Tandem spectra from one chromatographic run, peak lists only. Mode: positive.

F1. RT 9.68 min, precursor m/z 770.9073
No.                   peak_mz               relative abundance
1                     752.8883              999
2                     590.7766              777
3                     753.8948              585
4                     572.7596              316
5                     591.7791              237
6                     754.9020              140
7                     87.0766               132
8                     175.1990              100
9                     117.1356              91
10                    573.7654              90

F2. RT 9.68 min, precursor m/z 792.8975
No.                   peak_mz               relative abundance
1                     792.8968              999
2                     482.4850              30
3                     101.1063              25
4                     789.8473              24
5                     788.8651              22
6                     789.1423              22
7                     166.1609              21
8                     623.7061              19
9                     115.1212              17
10                    376.4639              15

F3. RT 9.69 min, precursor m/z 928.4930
No.                   peak_mz               relative abundance
1                     928.4934              999
2                     87.0769               562
3                     908.4656              498
4                     795.8443              422
5                     621.6548              416
6                     679.7204              411
7                     505.5212              393
8                     563.5904              390
9                     737.7776              386
10                    117.1356              334

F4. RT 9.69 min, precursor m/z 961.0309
No.                   peak_mz               relative abundance
1                     961.0325              999
2                     958.5514              228
3                     959.0528              183
4                     793.8996              111
5                     958.0484              105
6                     792.8994              101
7                     931.9967              80
8                     957.5413              74
9                     117.1359              66
10                    679.7200              54

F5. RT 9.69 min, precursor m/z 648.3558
No.                   peak_mz               relative abundance
1                     337.2341              999
2                     648.3535              821
3                     338.2349              170
4                     117.1350              75
5                     621.6624              49
6                     87.0767               45
7                     81.0610               40
8                     561.5729              38
9                     99.1178               37
10                    467.4881              35

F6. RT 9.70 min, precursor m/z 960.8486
No.                   peak_mz               relative abundance
1                     960.8467              999
2                     958.3746              243
3                     958.8701              193
4                     957.8536              99
5                     792.7482              68
6                     117.1155              55
7                     957.3653              49
8                     679.5962              36
9                     793.7428              31
10                    853.7568              29

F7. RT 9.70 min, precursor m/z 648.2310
No.                   peak_mz               relative abundance
1                     648.2309              999
2                     337.1692              805
3                     338.1745              106
4                     175.1676              61
5                     115.0968              53
6                     505.4258              53
7                     621.5389              48
8                     267.2251              45
9                     214.1760              41
10                    233.2224              40

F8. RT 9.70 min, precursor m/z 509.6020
No.                   peak_mz               relative abundance
1                     254.2962              999
2                     509.6033              960
3                     282.3335              799
4                     255.2986              260
5                     253.3143              252
6                     142.9671              214
7                     283.3351              130
8                     271.3269              125
9                     256.3129              121
10                    310.3686              118

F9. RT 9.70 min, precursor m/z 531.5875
No.                   peak_mz               relative abundance
1                     531.5887              999
2                     529.5317              24
3                     528.4534              16
4                     125.0941              16
5                     471.5176              16
6                     529.4726              15
7                     521.3995              14
8                     317.2359              13
9                     254.2460              13
10                    529.3923              13

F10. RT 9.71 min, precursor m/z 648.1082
No.                   peak_mz               relative abundance
1                     648.1071              999
2                     337.1057              759
3                     117.0922              96
4                     447.2918              64
5                     505.3382              61
6                     233.1746              58
7                     186.1247              51
8                     646.4279              50
9                     115.0753              48
10                    409.2687              45

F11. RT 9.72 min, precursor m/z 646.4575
No.                   peak_mz               relative abundance
1                     337.1042              999
2                     117.0918              333
3                     409.2682              206
4                     505.3409              202
5                     447.2924              195
6                     186.1232              157
7                     621.4197              157
8                     646.4620              147
9                     175.1319              144
10                    247.8292              144

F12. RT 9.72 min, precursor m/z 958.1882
No.                   peak_mz               relative abundance
1                     958.1892              999
2                     505.3380              250
3                     955.7151              186
4                     679.4643              185
5                     563.3780              182
6                     795.5352              176
7                     737.5054              162
8                     99.0801               161
9                     621.4230              161
10                    117.0911              153

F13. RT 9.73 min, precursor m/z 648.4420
No.                   peak_mz               relative abundance
1                     648.4427              999
2                     337.1057              380
3                     247.8282              58
4                     325.2198              54
5                     175.1340              53
6                     117.0905              53
7                     338.1147              47
8                     186.1249              45
9                     267.1788              44
10                    608.4212              38

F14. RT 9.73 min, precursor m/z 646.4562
No.                   peak_mz               relative abundance
1                     337.1076              999
2                     646.4529              310
3                     267.1788              309
4                     117.0907              300
5                     186.1259              300
6                     175.1333              257
7                     305.8725              246
8                     244.1657              240
9                     215.1466              226
10                    505.3381              222

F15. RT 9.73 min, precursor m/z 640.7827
No.                   peak_mz               relative abundance
1                     638.4319              999
2                     638.0939              746
3                     638.7643              542
4                     267.1786              450
5                     117.0935              352
6                     337.1039              325
7                     247.8370              310
8                     273.1825              264
9                     639.0975              261
10                    99.0838               254

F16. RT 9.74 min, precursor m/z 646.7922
No.                   peak_mz               relative abundance
1                     337.1046              999
2                     186.1252              446
3                     81.0314               334
4                     99.0804               304
5                     409.2665              299
6                     447.2915              296
7                     646.7873              293
8                     273.1895              287
9                     267.1787              283
10                    621.4171              262

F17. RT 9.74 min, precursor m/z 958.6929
No.                   peak_mz               relative abundance
1                     958.6937              999
2                     621.4222              223
3                     737.4993              205
4                     679.4631              195
5                     563.3781              176
6                     795.5396              160
7                     117.0918              143
8                     447.2995              140
9                     956.2142              136
10                    505.3311              131

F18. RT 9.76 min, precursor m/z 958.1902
No.                   peak_mz               relative abundance
1                     958.1920              999
2                     737.5041              368
3                     679.4626              343
4                     621.4169              278
5                     795.5433              272
6                     505.3339              226
7                     563.3752              225
8                     447.2936              209
9                     853.5860              207
10                    117.0908              183

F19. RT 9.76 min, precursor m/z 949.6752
No.                   peak_mz               relative abundance
1                     946.1467              999
2                     945.6461              822
3                     946.6473              589
4                     947.1503              281
5                     117.0907              204
6                     175.1336              203
7                     244.1654              186
8                     273.1903              161
9                     99.0803               156
10                    737.5082              155

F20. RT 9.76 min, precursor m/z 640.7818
No.                   peak_mz               relative abundance
1                     638.4267              999
2                     638.0938              605
3                     117.0911              558
4                     447.2917              551
5                     389.2506              508
6                     638.7635              508
7                     273.1867              496
8                     505.3358              474
9                     409.2736              441
10                    438.2852              439

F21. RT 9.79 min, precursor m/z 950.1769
No.                   peak_mz               relative abundance
1                     946.1460              999
2                     946.6461              521
3                     117.0906              508
4                     945.6461              384
5                     175.1336              371
6                     947.1503              354
7                     273.1878              352
8                     302.2083              316
9                     101.0960              276
10                    244.1665              242

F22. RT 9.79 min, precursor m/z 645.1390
No.                   peak_mz               relative abundance
1                     447.2928              999
2                     117.0899              945
3                     505.3367              814
4                     267.1783              800
5                     563.3740              777
6                     247.8297              703
7                     389.2535              674
8                     305.8716              642
9                     621.4155              625
10                    244.1677              613

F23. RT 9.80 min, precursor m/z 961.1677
No.                   peak_mz               relative abundance
1                     961.1671              999
2                     958.1865              154
3                     958.6905              149
4                     959.1934              102
5                     679.4584              24
6                     737.5039              21
7                     795.5398              20
8                     621.4203              20
9                     563.3776              18
10                    853.5805              18

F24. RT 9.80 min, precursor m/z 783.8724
No.                   peak_mz               relative abundance
1                     783.8724              999
2                     782.2203              246
3                     781.8849              232
4                     781.5477              104
5                     87.0426               73
6                     781.1989              63
7                     496.3317              55
8                     737.4974              45
9                     438.2867              44
10                    447.2984              44

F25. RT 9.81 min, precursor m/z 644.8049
No.                   peak_mz               relative abundance
1                     447.2909              999
2                     117.0906              746
3                     563.3768              734
4                     389.2493              732
5                     621.4204              729
6                     247.8307              666
7                     175.1342              625
8                     505.3309              616
9                     186.1249              588
10                    467.3091              587

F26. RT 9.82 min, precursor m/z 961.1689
No.                   peak_mz               relative abundance
1                     961.1686              999
2                     958.1897              149
3                     958.6921              147
4                     959.1939              91
5                     737.5029              27
6                     679.4570              26
7                     621.4203              25
8                     795.5447              22
9                     505.3340              17
10                    563.3799              17

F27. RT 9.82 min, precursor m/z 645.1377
No.                   peak_mz               relative abundance
1                     621.4207              999
2                     447.2928              975
3                     117.0911              968
4                     409.2679              856
5                     563.3768              841
6                     186.1251              815
7                     505.3374              763
8                     267.1782              716
9                     438.2885              698
10                    380.2478              681

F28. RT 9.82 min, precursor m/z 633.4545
No.                   peak_mz               relative abundance
1                     175.1338              999
2                     137.1059              880
3                     166.1303              761
4                     87.0443               681
5                     215.1517              679
6                     117.0918              639
7                     108.0857              630
8                     447.2901              583
9                     115.0739              525
10                    157.1233              467

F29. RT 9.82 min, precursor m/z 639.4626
No.                   peak_mz               relative abundance
1                     447.2910              999
2                     244.1678              987
3                     117.0906              976
4                     505.3366              946
5                     247.8324              922
6                     438.2881              892
7                     389.2524              879
8                     267.1780              874
9                     380.2471              817
10                    621.4178              712

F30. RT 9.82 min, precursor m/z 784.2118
No.                   peak_mz               relative abundance
1                     784.2084              999
2                     782.5581              231
3                     781.8898              178
4                     782.2170              170
5                     737.5007              91
6                     781.5419              66
7                     467.3134              65
8                     87.0434               62
9                     447.2900              61
10                    325.2192              59

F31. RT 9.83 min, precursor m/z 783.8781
No.                   peak_mz               relative abundance
1                     783.8740              999
2                     782.2225              243
3                     781.8877              143
4                     117.0906              68
5                     781.5424              66
6                     781.2091              58
7                     780.5641              45
8                     233.1750              45
9                     737.4999              44
10                    175.1341              41

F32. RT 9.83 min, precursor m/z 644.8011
No.                   peak_mz               relative abundance
1                     447.2962              999
2                     505.3362              993
3                     438.2904              982
4                     389.2513              900
5                     621.4189              876
6                     117.0907              776
7                     409.2660              639
8                     563.3764              588
9                     247.8307              535
10                    467.3132              530

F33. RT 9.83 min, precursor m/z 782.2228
No.                   peak_mz               relative abundance
1                     782.2180              999
2                     117.0923              636
3                     679.4578              365
4                     467.8181              337
5                     447.2912              335
6                     467.3104              331
7                     305.8727              329
8                     99.0811               318
9                     505.3358              314
10                    496.3279              309

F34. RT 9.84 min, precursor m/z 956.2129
No.                   peak_mz               relative abundance
1                     737.4991              999
2                     679.4597              989
3                     621.4197              925
4                     795.5466              888
5                     563.3754              875
6                     447.2942              682
7                     853.5886              621
8                     117.0908              520
9                     505.3328              513
10                    389.2531              485

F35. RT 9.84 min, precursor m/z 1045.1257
No.                   peak_mz               relative abundance
1                     961.1677              999
2                     960.6660              959
3                     961.6702              595
4                     962.1801              234
5                     959.6533              70
6                     962.6668              67
7                     960.1508              62

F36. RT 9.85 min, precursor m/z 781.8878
No.                   peak_mz               relative abundance
1                     781.8878              999
2                     737.5019              580
3                     233.1739              545
4                     496.8337              524
5                     447.2976              486
6                     467.3166              483
7                     779.5312              483
8                     438.2817              466
9                     117.0918              460
10                    87.0451               457

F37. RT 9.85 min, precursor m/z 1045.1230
No.                   peak_mz               relative abundance
1                     961.1681              999
2                     960.6684              934
3                     961.6721              670
4                     962.1702              209
5                     962.6713              84
6                     960.1444              83
7                     959.6391              52

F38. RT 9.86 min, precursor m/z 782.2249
No.                   peak_mz               relative abundance
1                     782.2199              999
2                     737.5078              214
3                     117.0914              205
4                     99.0812               198
5                     496.3322              194
6                     779.5079              191
7                     87.0449               182
8                     554.3693              179
9                     583.4000              178
10                    325.2189              167

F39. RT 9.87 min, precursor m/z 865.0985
No.                   peak_mz               relative abundance
1                     865.1022              999
2                     862.6217              198
3                     861.2522              145
4                     862.1254              143
5                     863.5604              139
6                     861.5892              136
7                     860.9087              125
8                     255.2292              115
9                     842.2532              78
10                    117.0890              77

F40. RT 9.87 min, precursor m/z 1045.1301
No.                   peak_mz               relative abundance
1                     961.1684              999
2                     960.6664              903
3                     961.6738              448
4                     962.1734              224
5                     962.6785              125
6                     960.1484              119
7                     959.6377              48
8                     963.1622              47
9                     961.5873              39

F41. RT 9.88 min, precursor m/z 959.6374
No.                   peak_mz               relative abundance
1                     959.6445              999
2                     957.1617              291
3                     957.6660              286
4                     737.5037              230
5                     679.4615              221
6                     795.5438              215
7                     621.4184              210
8                     853.5883              185
9                     563.3768              154
10                    956.2100              137

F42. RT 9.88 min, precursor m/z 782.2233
No.                   peak_mz               relative abundance
1                     782.2242              999
2                     117.0907              554
3                     737.5008              376
4                     438.2930              316
5                     780.5789              311
6                     233.1750              295
7                     779.5139              279
8                     409.2740              276
9                     467.3130              273
10                    305.8735              260

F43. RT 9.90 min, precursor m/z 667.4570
No.                   peak_mz               relative abundance
1                     667.4560              999
2                     117.0920              208
3                     365.1382              113
4                     648.1186              96
5                     186.1239              81
6                     665.4728              80
7                     366.1414              79
8                     325.1965              78
9                     215.1404              75
10                    87.0441               74

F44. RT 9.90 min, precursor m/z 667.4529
No.                   peak_mz               relative abundance
1                     667.4544              999
2                     365.1345              162
3                     648.4448              125
4                     665.8108              123
5                     665.4727              103
6                     117.0918              88
7                     186.1221              81
8                     325.2041              81
9                     664.4663              67
10                    233.1745              66

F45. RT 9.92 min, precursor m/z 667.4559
No.                   peak_mz               relative abundance
1                     667.4555              999
2                     365.1376              70
3                     438.2886              60
4                     665.8057              59
5                     117.0893              55
6                     233.1765              54
7                     186.1227              50
8                     325.2141              49
9                     665.1316              45
10                    447.2917              44

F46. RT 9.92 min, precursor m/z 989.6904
No.                   peak_mz               relative abundance
1                     989.6895              999
2                     987.7072              151
3                     986.1990              89
4                     986.7093              80
5                     987.2041              74
6                     960.6694              58
7                     961.1672              53
8                     117.0877              30
9                     505.3313              29
10                    175.1320              28

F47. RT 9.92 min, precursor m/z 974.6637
No.                   peak_mz               relative abundance
1                     974.6673              999
2                     972.6884              260
3                     972.1769              184
4                     952.6623              130
5                     970.6740              87
6                     952.1469              78
7                     389.2629              74
8                     795.5518              72
9                     117.0925              67
10                    175.1363              66

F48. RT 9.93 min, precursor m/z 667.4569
No.                   peak_mz               relative abundance
1                     667.4567              999
2                     117.0911              82
3                     665.8079              65
4                     665.1314              63
5                     99.0804               59
6                     186.1245              55
7                     665.4785              52
8                     267.1791              49
9                     247.1596              42
10                    365.1372              41

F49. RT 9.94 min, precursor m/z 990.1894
No.                   peak_mz               relative abundance
1                     990.1884              999
2                     988.6792              431
3                     987.7098              132
4                     987.2075              126
5                     986.7053              74
6                     988.1983              60
7                     853.5906              43
8                     986.1994              38
9                     960.6716              36
10                    737.5063              36

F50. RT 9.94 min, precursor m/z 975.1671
No.                   peak_mz               relative abundance
1                     975.1653              999
2                     972.6833              166
3                     973.1900              165
4                     972.1923              133
5                     737.5002              96
6                     447.3018              83
7                     117.0918              78
8                     853.5718              62
9                     621.4136              59
10                    951.6654              58

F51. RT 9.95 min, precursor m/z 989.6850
No.                   peak_mz               relative abundance
1                     989.6885              999
2                     987.2100              221
3                     987.7152              202
4                     986.7011              67
5                     986.1988              49
6                     737.4997              33
7                     853.5864              24
8                     679.4628              23
9                     564.3807              21
10                    795.5404              19

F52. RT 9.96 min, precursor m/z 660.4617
No.                   peak_mz               relative abundance
1                     657.7719              999
2                     657.4420              872
3                     658.1129              543
4                     658.4348              334
5                     117.0917              294
6                     99.0780               209
7                     389.2548              178
8                     186.1248              169
9                     621.4137              167
10                    658.7747              162

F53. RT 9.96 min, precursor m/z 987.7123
No.                   peak_mz               relative abundance
1                     987.7148              999
2                     986.2057              270
3                     737.5066              151
4                     795.5480              136
5                     621.4178              133
6                     679.4630              126
7                     447.2949              118
8                     175.1338              109
9                     985.2396              109
10                    389.2624              100

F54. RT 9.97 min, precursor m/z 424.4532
No.                   peak_mz               relative abundance
1                     424.4546              999
2                     365.1353              41
3                     90.9767               38
4                     180.9918              36
5                     200.1931              30
6                     172.1665              25
7                     381.7908              20
8                     97.9838               18
9                     122.0565              15
10                    422.2424              15

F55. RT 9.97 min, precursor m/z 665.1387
No.                   peak_mz               relative abundance
1                     621.4239              999
2                     117.0909              986
3                     99.0799               753
4                     505.3378              689
5                     563.3771              668
6                     267.1783              586
7                     175.1341              582
8                     409.2684              571
9                     447.2944              546
10                    389.2540              530

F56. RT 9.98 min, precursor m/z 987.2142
No.                   peak_mz               relative abundance
1                     987.2100              999
2                     679.4661              142
3                     737.5104              141
4                     621.4203              140
5                     985.2422              139
6                     853.5825              125
7                     117.0921              120
8                     795.5566              107
9                     175.1341              97
10                    447.2931              85

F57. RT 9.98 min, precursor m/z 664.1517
No.                   peak_mz               relative abundance
1                     247.8320              999
2                     447.2961              963
3                     389.2555              925
4                     563.3755              918
5                     267.1805              832
6                     621.4189              768
7                     117.0915              738
8                     175.1342              735
9                     505.3373              709
10                    467.3088              696

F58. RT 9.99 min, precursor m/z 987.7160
No.                   peak_mz               relative abundance
1                     987.7154              999
2                     986.1957              155
3                     795.5515              126
4                     737.5032              123
5                     984.7361              106
6                     679.4683              103
7                     621.4157              101
8                     853.5861              100
9                     505.3359              87
10                    985.7400              78

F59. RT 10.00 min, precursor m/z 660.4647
No.                   peak_mz               relative abundance
1                     657.7804              999
2                     657.4426              956
3                     658.1152              696
4                     117.0904              497
5                     247.8326              475
6                     505.3350              440
7                     175.1337              381
8                     115.0754              372
9                     563.3759              355
10                    438.2917              348

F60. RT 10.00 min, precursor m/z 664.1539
No.                   peak_mz               relative abundance
1                     389.2545              999
2                     447.2950              955
3                     99.0799               739
4                     117.0908              737
5                     621.4210              733
6                     186.1266              726
7                     496.3310              690
8                     305.8744              636
9                     247.8304              624
10                    467.3113              623

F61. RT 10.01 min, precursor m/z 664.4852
No.                   peak_mz               relative abundance
1                     117.0909              999
2                     447.2939              799
3                     563.3770              767
4                     505.3351              753
5                     247.8298              692
6                     621.4183              692
7                     215.1462              676
8                     175.1346              628
9                     389.2533              602
10                    409.2693              594

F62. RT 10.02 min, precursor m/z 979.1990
No.                   peak_mz               relative abundance
1                     975.1669              999
2                     975.6629              656
3                     974.6677              316
4                     244.1677              282
5                     976.1699              280
6                     117.0908              229
7                     679.4575              229
8                     737.4999              217
9                     175.1339              214
10                    621.4206              204

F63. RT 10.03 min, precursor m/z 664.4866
No.                   peak_mz               relative abundance
1                     621.4185              999
2                     447.2923              966
3                     117.0918              854
4                     505.3342              794
5                     389.2512              729
6                     563.3758              713
7                     247.8306              631
8                     438.2892              614
9                     267.1790              602
10                    409.2639              564

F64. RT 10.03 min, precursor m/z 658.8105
No.                   peak_mz               relative abundance
1                     267.1786              999
2                     447.2911              964
3                     117.0900              830
4                     389.2489              798
5                     233.1738              772
6                     175.1338              749
7                     380.2470              708
8                     505.3340              654
9                     563.3740              626
10                    467.3068              610

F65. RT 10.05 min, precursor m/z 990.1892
No.                   peak_mz               relative abundance
1                     990.1892              999
2                     988.6674              92
3                     987.2080              90
4                     987.7113              84
5                     988.2116              57
6                     621.4157              31
7                     679.4614              25
8                     795.5418              25
9                     505.3333              23
10                    853.5866              23

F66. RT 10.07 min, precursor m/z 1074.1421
No.                   peak_mz               relative abundance
1                     990.1918              999
2                     989.6900              840
3                     990.6910              503
4                     991.1946              211
5                     988.6525              79
6                     991.6891              75
7                     989.1749              71
8                     989.5825              47
9                     992.2025              38
10                    989.9568              38

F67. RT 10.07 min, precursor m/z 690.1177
No.                   peak_mz               relative abundance
1                     667.4572              999
2                     667.7921              729
3                     668.1268              599
4                     686.8039              324
5                     668.4655              297
6                     686.4422              217
7                     687.1398              179
8                     687.8085              150
9                     687.4742              133
10                    687.4326              125

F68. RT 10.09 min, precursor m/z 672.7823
No.                   peak_mz               relative abundance
1                     669.1320              999
2                     672.7836              766
3                     668.7966              749
4                     670.4605              580
5                     669.4645              442
6                     669.9373              430
7                     670.9586              356
8                     668.4649              188
9                     87.0442               185
10                    669.7938              113

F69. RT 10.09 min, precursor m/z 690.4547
No.                   peak_mz               relative abundance
1                     667.7919              999
2                     667.4621              701
3                     668.1262              429
4                     687.1413              423
5                     668.4625              247
6                     686.7876              222
7                     687.4553              177
8                     687.8130              131
9                     690.4640              124
10                    666.7698              84

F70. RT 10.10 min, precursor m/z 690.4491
No.                   peak_mz               relative abundance
1                     667.7882              999
2                     668.1287              846
3                     667.4554              844
4                     687.1321              520
5                     686.8047              360
6                     687.4684              274
7                     668.4697              267
8                     687.8035              118
9                     690.4561              103
10                    686.4481              102

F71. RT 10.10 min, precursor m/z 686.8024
No.                   peak_mz               relative abundance
1                     686.8040              999
2                     667.7910              867
3                     667.4601              721
4                     668.1226              606
5                     668.4611              377
6                     684.4782              190
7                     684.4289              162
8                     679.4685              153
9                     683.4403              140
10                    81.0298               136

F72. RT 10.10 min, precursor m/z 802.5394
No.                   peak_mz               relative abundance
1                     802.5387              999
2                     800.5594              276
3                     800.8895              237
4                     783.8763              162
5                     783.5362              149
6                     87.0441               143
7                     799.6257              122
8                     784.5529              107
9                     784.2109              86
10                    799.2448              82

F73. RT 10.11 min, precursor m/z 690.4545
No.                   peak_mz               relative abundance
1                     667.4585              999
2                     667.7899              895
3                     687.1364              655
4                     686.8030              579
5                     687.4758              558
6                     668.1307              428
7                     668.4596              376
8                     255.2325              126
9                     668.7988              119
10                    688.1402              113

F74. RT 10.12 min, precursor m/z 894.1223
No.                   peak_mz               relative abundance
1                     894.1208              999
2                     891.1453              144
3                     891.6510              134
4                     892.1765              125
5                     815.0477              122
6                     892.1299              105
7                     157.1191              101
8                     841.5775              78
9                     87.0430               71
10                    531.3532              64

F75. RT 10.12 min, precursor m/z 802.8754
No.                   peak_mz               relative abundance
1                     802.8736              999
2                     800.8927              517
3                     800.5543              489
4                     801.2206              462
5                     87.0446               443
6                     783.5372              324
7                     799.2434              307
8                     667.7903              266
9                     783.8775              206
10                    799.6164              206

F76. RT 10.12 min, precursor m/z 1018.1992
No.                   peak_mz               relative abundance
1                     1018.2014             999
2                     989.6847              557
3                     990.1869              378
4                     1016.2178             231
5                     1015.7192             185
6                     990.6992              144
7                     1015.2177             122
8                     988.6483              101
9                     738.4965              71
10                    795.5299              71

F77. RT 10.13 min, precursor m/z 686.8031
No.                   peak_mz               relative abundance
1                     686.8016              999
2                     667.7897              556
3                     667.4568              293
4                     668.1238              286
5                     685.1528              149
6                     679.4655              120
7                     668.4645              119
8                     684.4720              112
9                     175.1355              102
10                    325.2258              71

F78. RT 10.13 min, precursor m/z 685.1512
No.                   peak_mz               relative abundance
1                     667.4542              999
2                     667.7949              560
3                     117.0898              419
4                     679.4637              369
5                     683.4241              265
6                     619.4099              255
7                     305.1962              248
8                     445.2775              248
9                     389.2498              241
10                    680.1404              231

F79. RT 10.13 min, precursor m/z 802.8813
No.                   peak_mz               relative abundance
1                     802.8788              999
2                     800.8903              345
3                     801.2297              309
4                     800.5548              234
5                     799.6273              179
6                     117.0912              176
7                     799.2437              137
8                     800.6088              129
9                     291.2191              123
10                    799.5352              116

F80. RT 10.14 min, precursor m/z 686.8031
No.                   peak_mz               relative abundance
1                     686.8049              999
2                     667.7941              228
3                     667.4623              217
4                     668.1200              125
5                     679.4635              87
6                     685.1517              82
7                     117.0905              67
8                     684.4856              61
9                     447.2997              57
10                    684.8076              56

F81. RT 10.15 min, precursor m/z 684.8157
No.                   peak_mz               relative abundance
1                     447.2941              999
2                     667.4504              946
3                     684.8171              892
4                     366.1365              816
5                     175.1302              808
6                     677.4421              801
7                     668.1257              770
8                     365.1423              686
9                     621.4229              686
10                    331.2031              640

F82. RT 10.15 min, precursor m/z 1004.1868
No.                   peak_mz               relative abundance
1                     1004.1938             999
2                     337.1078              194
3                     1001.2081             163
4                     1001.7051             159
5                     1002.2208             118
6                     338.1113              100
7                     1002.6788             97
8                     117.0940              81
9                     533.3410              70
10                    981.1991              62

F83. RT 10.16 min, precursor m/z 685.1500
No.                   peak_mz               relative abundance
1                     667.4554              999
2                     305.8717              727
3                     117.0922              667
4                     99.0795               633
5                     302.2133              506
6                     371.2466              476
7                     447.2961              463
8                     81.0309               459
9                     503.3223              459
10                    683.4483              455

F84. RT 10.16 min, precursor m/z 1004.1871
No.                   peak_mz               relative abundance
1                     1004.1871             999
2                     1001.2003             194
3                     981.1847              172
4                     337.1084              171
5                     1001.6970             136
6                     980.6663              124
7                     117.0938              106
8                     338.1082              96
9                     115.0763              84
10                    87.0436               72

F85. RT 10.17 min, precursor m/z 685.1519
No.                   peak_mz               relative abundance
1                     685.1494              999
2                     679.4612              779
3                     563.3784              659
4                     99.0805               646
5                     233.1763              433
6                     367.1492              413
7                     325.2250              393
8                     677.4380              383
9                     81.0329               373
10                    387.2371              373

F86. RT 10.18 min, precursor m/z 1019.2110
No.                   peak_mz               relative abundance
1                     1019.2126             999
2                     1017.7008             612
3                     1017.2384             137
4                     1016.2241             131
5                     1016.7448             120
6                     989.6942              89
7                     1015.2189             72
8                     1015.7198             72
9                     795.5499              51
10                    157.1231              41

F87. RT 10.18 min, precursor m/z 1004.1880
No.                   peak_mz               relative abundance
1                     1004.1911             999
2                     1001.7041             210
3                     1001.2157             190
4                     337.1069              154
5                     99.0797               121
6                     338.1118              114
7                     1002.2082             106
8                     795.5512              83
9                     980.6780              83
10                    87.0453               64

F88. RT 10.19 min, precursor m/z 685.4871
No.                   peak_mz               relative abundance
1                     685.4830              999
2                     267.1802              542
3                     496.3411              513
4                     445.2831              492
5                     621.4210              457
6                     467.3186              454
7                     466.8092              448
8                     325.2190              445
9                     115.0738              413
10                    233.1741              401

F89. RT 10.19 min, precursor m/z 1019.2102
No.                   peak_mz               relative abundance
1                     1019.2115             999
2                     1017.6974             558
3                     1016.2368             92
4                     1016.7296             90
5                     1015.7283             87
6                     1017.2365             79
7                     990.1984              65
8                     737.5025              55
9                     1015.2112             54
10                    117.0900              48

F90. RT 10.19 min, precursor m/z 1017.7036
No.                   peak_mz               relative abundance
1                     1017.6988             999
2                     1015.2224             189
3                     1015.7202             155
4                     679.4575              103
5                     853.5882              74
6                     117.0920              71
7                     795.5511              67
8                     175.1347              61
9                     796.5523              56
10                    563.3718              51

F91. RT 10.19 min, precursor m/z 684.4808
No.                   peak_mz               relative abundance
1                     684.4860              999
2                     175.1340              938
3                     366.1431              899
4                     267.1770              680
5                     679.4660              673
6                     505.3321              662
7                     467.3070              612
8                     621.4189              605
9                     87.0442               598
10                    447.2972              566

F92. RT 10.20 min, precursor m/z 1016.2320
No.                   peak_mz               relative abundance
1                     1016.2274             999
2                     911.6337              338
3                     117.0919              305
4                     679.4578              280
5                     87.0461               269
6                     737.4982              261
7                     1014.2231             261
8                     621.4160              236
9                     1012.7319             185
10                    853.5908              164

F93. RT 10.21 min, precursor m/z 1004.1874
No.                   peak_mz               relative abundance
1                     1004.1818             999
2                     1001.7057             246
3                     1001.2107             237
4                     337.1045              141
5                     679.4657              89
6                     1002.2134             88
7                     980.6818              78
8                     911.6288              74
9                     117.0907              69
10                    447.2988              63

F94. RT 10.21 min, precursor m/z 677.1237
No.                   peak_mz               relative abundance
1                     365.1360              999
2                     337.1047              520
3                     677.1203              368
4                     366.1452              114
5                     338.1075              83
6                     81.0303               61
7                     675.4659              58
8                     186.1251              56
9                     675.5142              53
10                    115.0771              52

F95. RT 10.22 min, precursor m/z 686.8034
No.                   peak_mz               relative abundance
1                     686.8036              999
2                     685.1501              79
3                     117.0909              46
4                     679.4647              38
5                     389.2544              36
6                     87.0438               32
7                     684.8090              31
8                     175.1334              28
9                     81.0307               28
10                    233.1760              27

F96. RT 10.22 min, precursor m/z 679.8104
No.                   peak_mz               relative abundance
1                     365.1362              999
2                     337.1045              552
3                     677.1218              364
4                     676.7896              304
5                     366.1403              258
6                     677.4565              251
7                     117.0896              118
8                     338.1089              108
9                     447.2947              83
10                    467.3137              74

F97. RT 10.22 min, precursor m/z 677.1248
No.                   peak_mz               relative abundance
1                     365.1375              999
2                     337.1055              500
3                     677.1223              364
4                     366.1402              194
5                     338.1129              68
6                     117.0904              62
7                     267.1753              56
8                     87.0443               53
9                     675.4709              52
10                    447.2934              50

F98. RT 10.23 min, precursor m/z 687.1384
No.                   peak_mz               relative abundance
1                     687.1378              999
2                     685.4366              85
3                     685.4830              72
4                     685.1489              45
5                     117.0908              39
6                     679.4705              33
7                     247.8313              28
8                     175.1330              28
9                     684.8155              27
10                    438.2906              25

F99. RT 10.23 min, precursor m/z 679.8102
No.                   peak_mz               relative abundance
1                     365.1362              999
2                     337.1057              485
3                     677.1212              332
4                     677.4530              261
5                     366.1395              228
6                     676.7907              226
7                     677.4059              179
8                     389.2513              109
9                     117.0922              106
10                    677.7969              99

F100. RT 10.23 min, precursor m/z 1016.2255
No.                   peak_mz               relative abundance
1                     1016.2288             999
2                     679.4610              254
3                     563.3729              248
4                     737.4970              209
5                     795.5555              196
6                     621.4145              183
7                     1014.2487             174
8                     87.0440               172
9                     853.5853              158
10                    99.0794               147

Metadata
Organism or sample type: Homo sapiens
Acquired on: maXis
Study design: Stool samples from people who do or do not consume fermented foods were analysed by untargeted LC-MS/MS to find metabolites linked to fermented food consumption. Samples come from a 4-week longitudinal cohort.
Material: feces
Dataset: Danone fermentation study
Keywords: fecal, fermentation, fermented foods
